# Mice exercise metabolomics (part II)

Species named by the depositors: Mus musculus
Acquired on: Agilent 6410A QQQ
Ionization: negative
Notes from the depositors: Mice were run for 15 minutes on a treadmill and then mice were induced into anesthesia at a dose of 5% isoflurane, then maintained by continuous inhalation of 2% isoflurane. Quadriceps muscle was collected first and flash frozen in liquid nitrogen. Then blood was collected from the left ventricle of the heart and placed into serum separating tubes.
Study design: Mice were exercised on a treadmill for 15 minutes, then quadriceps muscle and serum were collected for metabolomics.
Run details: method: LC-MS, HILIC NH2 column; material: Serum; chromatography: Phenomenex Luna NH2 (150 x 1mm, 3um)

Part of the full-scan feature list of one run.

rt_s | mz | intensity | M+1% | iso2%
1630 | 447.286 | 8.5e2 | - | -
1631 | 271.164 | 1.4e3 | - | -
1631 | 274.056 | 1.3e3 | - | -
1631 | 635.360 | 1.3e3 | - | -
1631 | 501.273 | 9.8e2 | - | -
1631 | 463.284 | 9.5e2 | - | -
1633 | 517.284 | 8.2e2 | - | -
1634 | 336.904 | 2.8e3 | - | -
1634 | 310.907 | 1.9e3 | - | -
1634 | 840.538 | 9.5e2 | 60 | -
1634 | 211.938 | 9.2e2 | - | -
1634 | 259.928 | 8.0e2 | - | -
1634 | 390.260 | 7.9e2 | - | -
1635 | 59.019 | 1.0e3 | - | -
1636 | 196.909 | 1.5e3 | - | -
1636 | 219.851 | 1.2e3 | - | -
1636 | 195.037 | 8.4e2 | - | -
1636 | 867.562 | 8.3e2 | - | -
1637 | 197.813 | 1.5e3 | - | -
1637 | 345.092 | 9.7e2 | - | -
1638 | 314.911 | 1.2e3 | - | -
1639 | 263.059 | 9.7e2 | - | -
1639 | 635.363 | 9.2e2 | 46 | -
1639 | 275.111 | 8.0e2 | - | -
1640 | 209.940 | 2.3e3 | - | -
1640 | 208.077 | 1.6e3 | - | -
1640 | 289.913 | 1.1e3 | - | -
1640 | 268.907 | 8.7e2 | - | -
1641 | 136.941 | 2.6e3 | - | -
1642 | 287.918 | 2.5e3 | - | -
1642 | 214.919 | 1.7e3 | - | -
1642 | 311.912 | 8.8e2 | - | -
1643 | 177.042 | 1.0e3 | - | -
1643 | 250.985 | 1.0e3 | - | -
1643 | 284.272 | 8.2e2 | - | -
1645 | 330.928 | 1.7e3 | - | -
1645 | 314.918 | 1.0e3 | - | -
1645 | 327.024 | 9.2e2 | - | -
1646 | 285.104 | 1.8e3 | - | -
1646 | 171.144 | 1.5e3 | - | -
1649 | 248.048 | 1.4e3 | - | -
1649 | 366.894 | 1.2e3 | - | -
1650 | 196.913 | 1.5e3 | - | -
1650 | 489.288 | 1.3e3 | - | -
1650 | 195.821 | 1.2e3 | - | -
1651 | 417.082 | 1.1e3 | - | -
1652 | 885.550 | 1.8e3 | 56 | 28
1652 | 297.827 | 1.5e3 | - | -
1652 | 134.899 | 1.5e3 | - | -
1652 | 257.929 | 9.4e2 | - | -
1654 | 195.044 | 7.8e2 | - | -
1656 | 235.185 | 2.2e3 | - | -
1656 | 280.994 | 9.3e2 | - | -
1656 | 997.015 | 8.3e2 | - | -
1656 | 762.510 | 7.9e2 | - | -
1657 | 503.273 | 1.1e3 | - | -
1657 | 274.885 | 8.0e2 | - | -
1658 | 330.975 | 9.8e2 | - | -
1658 | 162.844 | 9.4e2 | - | -
1659 | 840.542 | 8.6e2 | - | -
1659 | 289.915 | 8.2e2 | - | -
1660 | 366.889 | 1.2e3 | - | -
1660 | 212.933 | 8.7e2 | - | -
1660 | 377.088 | 8.1e2 | - | -
1661 | 271.161 | 9.3e2 | - | -
1661 | 160.846 | 8.0e2 | - | -
1662 | 143.113 | 1.1e3 | - | -
1662 | 299.824 | 9.5e2 | - | -
1664 | 261.062 | 2.4e3 | 15 | -
1664 | 157.128 | 2.1e3 | - | -
1664 | 489.282 | 9.9e2 | - | -
1664 | 211.937 | 9.0e2 | - | -
1664 | 250.981 | 8.8e2 | - | -
1665 | 866.559 | 1.3e3 | 61 | -
1665 | 313.914 | 9.0e2 | - | -
1666 | 194.910 | 2.8e3 | - | -
1666 | 209.072 | 9.9e2 | - | -
1666 | 842.545 | 9.4e2 | - | -
1666 | 268.158 | 8.8e2 | - | -
1666 | 290.912 | 8.7e2 | - | -
1667 | 287.917 | 2.1e3 | - | -
1667 | 274.057 | 1.3e3 | - | -
1668 | 249.043 | 3.1e3 | - | -
1668 | 790.542 | 1.4e3 | - | -
1668 | 250.987 | 8.1e2 | - | -
1669 | 292.897 | 2.0e3 | - | -
1669 | 174.961 | 1.6e3 | - | -
1669 | 275.114 | 1.0e3 | - | -
1670 | 336.903 | 2.1e3 | - | -
1670 | 227.206 | 1.4e3 | - | -
1670 | 124.012 | 7.9e2 | - | -
1671 | 234.929 | 2.7e3 | - | -
1671 | 336.907 | 2.0e3 | - | -
1671 | 791.547 | 8.1e2 | - | -
1672 | 174.065 | 9.6e2 | - | -
1673 | 289.915 | 8.4e2 | - | -
1673 | 345.097 | 7.8e2 | - | -
1674 | 176.050 | 2.3e3 | - | -
1674 | 257.932 | 8.9e2 | - | -
1674 | 155.954 | 8.2e2 | - | -
1675 | 197.811 | 1.5e3 | - | -
1675 | 115.081 | 1.2e3 | - | -
1676 | 263.057 | 1.2e3 | - | -
1676 | 366.891 | 1.2e3 | - | -
1677 | 265.152 | 3.0e3 | - | -
1677 | 364.892 | 1.9e3 | - | -
1677 | 143.110 | 1.3e3 | - | -
1677 | 255.830 | 9.0e2 | - | -
1678 | 258.925 | 3.4e3 | - | -
1678 | 234.928 | 2.6e3 | - | -
1678 | 285.106 | 2.0e3 | - | -
1678 | 177.047 | 1.1e3 | - | -
1679 | 311.912 | 8.5e2 | - | -
1679 | 129.097 | 8.0e2 | - | -
1680 | 171.144 | 1.8e3 | - | -
1680 | 314.912 | 1.0e3 | - | -
1681 | 209.939 | 1.9e3 | - | -
1681 | 208.074 | 1.5e3 | - | -
1681 | 250.984 | 9.9e2 | - | -
1681 | 332.921 | 9.8e2 | - | -
1681 | 314.908 | 9.6e2 | - | -
1681 | 299.822 | 9.5e2 | - | -
1681 | 289.913 | 9.4e2 | - | -
1681 | 327.021 | 8.7e2 | - | -
1682 | 259.927 | 8.3e2 | - | -
1682 | 330.984 | 8.3e2 | - | -
1683 | 806.991 | 8.0e2 | - | -
1684 | 261.060 | 2.3e3 | - | -
1684 | 330.924 | 1.7e3 | - | -
1686 | 171.140 | 1.7e3 | - | -
1686 | 366.894 | 8.2e2 | - | -
1687 | 143.113 | 1.3e3 | - | -
1687 | 297.830 | 8.4e2 | - | -
1688 | 257.930 | 9.6e2 | - | -
1688 | 212.936 | 8.4e2 | - | -
1690 | 119.034 | 2.7e3 | - | -
1690 | 285.102 | 2.1e3 | - | -
1691 | 265.150 | 2.7e3 | - | -
1691 | 261.060 | 1.9e3 | - | -
1691 | 290.908 | 8.5e2 | - | -
1692 | 272.886 | 1.4e3 | - | -
1692 | 256.240 | 1.0e3 | - | -
1692 | 241.223 | 8.9e2 | - | -
1692 | 263.062 | 8.3e2 | - | -
1695 | 249.043 | 3.7e3 | - | -
1695 | 265.156 | 2.7e3 | - | -
1695 | 255.825 | 1.2e3 | - | -
1695 | 199.177 | 1.1e3 | - | -
1696 | 287.915 | 1.5e3 | - | -
1696 | 195.818 | 1.1e3 | - | -
1696 | 211.935 | 1.1e3 | - | -
1697 | 248.982 | 3.4e3 | - | -
1697 | 330.923 | 1.7e3 | - | -
1697 | 366.892 | 8.4e2 | - | -
1698 | 258.929 | 3.0e3 | - | -
1698 | 336.906 | 2.0e3 | - | -
1698 | 199.812 | 9.9e2 | - | -
1699 | 255.829 | 1.1e3 | - | -
1700 | 173.962 | 1.3e3 | - | -
1701 | 233.933 | 2.3e3 | - | -
1701 | 230.994 | 9.4e2 | - | -
1701 | 162.844 | 7.9e2 | - | -
1702 | 364.894 | 1.7e3 | - | -
1702 | 193.060 | 1.6e3 | - | -
1702 | 280.989 | 9.9e2 | - | -
1702 | 487.288 | 9.1e2 | - | -
1703 | 725.999 | 1.4e3 | - | -
1703 | 256.243 | 1.2e3 | - | -
1703 | 248.051 | 1.1e3 | - | -
1704 | 417.075 | 1.3e3 | - | -
1704 | 314.914 | 7.9e2 | - | -
1705 | 314.908 | 8.2e2 | - | -
1706 | 208.076 | 1.6e3 | - | -
1707 | 199.175 | 1.2e3 | - | -
1707 | 209.073 | 1.1e3 | - | -
1707 | 180.995 | 8.2e2 | - | -
1708 | 177.048 | 9.1e2 | - | -
1709 | 263.060 | 1.1e3 | - | -
1709 | 59.019 | 8.7e2 | - | -
1710 | 336.904 | 2.4e3 | - | -
1710 | 124.014 | 1.1e3 | - | -
1710 | 196.909 | 1.0e3 | - | -
1710 | 297.829 | 8.5e2 | - | -
1711 | 271.162 | 8.7e2 | - | -
1711 | 234.006 | 8.0e2 | - | -
1713 | 289.915 | 8.2e2 | - | -
1714 | 312.912 | 2.2e3 | - | -
1714 | 208.076 | 1.6e3 | - | -
1714 | 417.075 | 1.1e3 | - | -
1715 | 248.049 | 1.1e3 | - | -
1715 | 396.872 | 8.8e2 | - | -
1716 | 174.959 | 1.5e3 | - | -
1717 | 364.898 | 1.2e3 | - | -
1717 | 726.499 | 9.0e2 | 62 | -
1718 | 194.915 | 3.1e3 | - | -
1718 | 280.993 | 9.7e2 | - | -
1719 | 339.038 | 1.2e3 | - | -
1719 | 417.080 | 1.2e3 | - | -
1719 | 196.908 | 1.1e3 | - | -
1719 | 195.908 | 8.7e2 | - | -
